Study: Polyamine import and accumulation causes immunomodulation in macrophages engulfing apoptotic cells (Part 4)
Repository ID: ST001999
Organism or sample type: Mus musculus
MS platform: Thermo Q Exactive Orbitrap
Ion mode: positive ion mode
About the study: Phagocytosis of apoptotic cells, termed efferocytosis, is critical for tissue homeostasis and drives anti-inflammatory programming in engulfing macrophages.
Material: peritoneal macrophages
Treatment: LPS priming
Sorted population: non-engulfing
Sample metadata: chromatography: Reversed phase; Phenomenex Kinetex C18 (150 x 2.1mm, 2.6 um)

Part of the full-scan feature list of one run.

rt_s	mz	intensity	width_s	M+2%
71	101.060	1.8e5	65	-
71	130.966	1.7e5	47	-
71	108.537	1.0e5	28	-
71	315.064	6.9e4	12	-
71	82.066	5.4e4	41	-
71	95.044	5.4e4	9	-
71	339.010	3.8e4	3	-
72	130.098	3.8e4	4	-
72	176.055	5.4e4	20	-
72	215.983	4.2e4	6	-
72	365.995	6.8e4	33	-
72	186.112	5.3e4	13	-
72	128.046	4.0e4	1	-
73	120.024	1.5e5	42	-
73	99.014	9.8e4	3	-
73	125.964	9.4e4	49	-
73	152.071	4.4e4	5	-
73	186.956	5.2e5	46	-
73	344.013	4.9e5	44	-
73	104.031	2.1e5	48	-
73	151.035	2.0e5	50	-
73	348.013	1.6e5	40	-
73	148.018	1.2e5	40	-
73	145.061	1.1e5	60	-
73	191.971	7.4e4	48	-
73	82.023	7.1e4	23	-
73	293.124	6.3e4	18	-
73	211.169	4.5e4	5	-
74	160.060	5.1e5	40	-
74	354.040	3.2e5	51	-
74	363.035	2.6e5	33	-
74	488.998	1.4e5	30	-
74	155.013	1.1e5	40	-
74	89.035	1.0e5	54	-
74	317.055	9.7e4	32	-
74	171.005	8.7e4	46	-
74	250.147	8.5e4	59	-
74	204.966	8.3e4	45	-
74	216.123	7.4e4	61	-
74	176.013	7.3e4	33	-
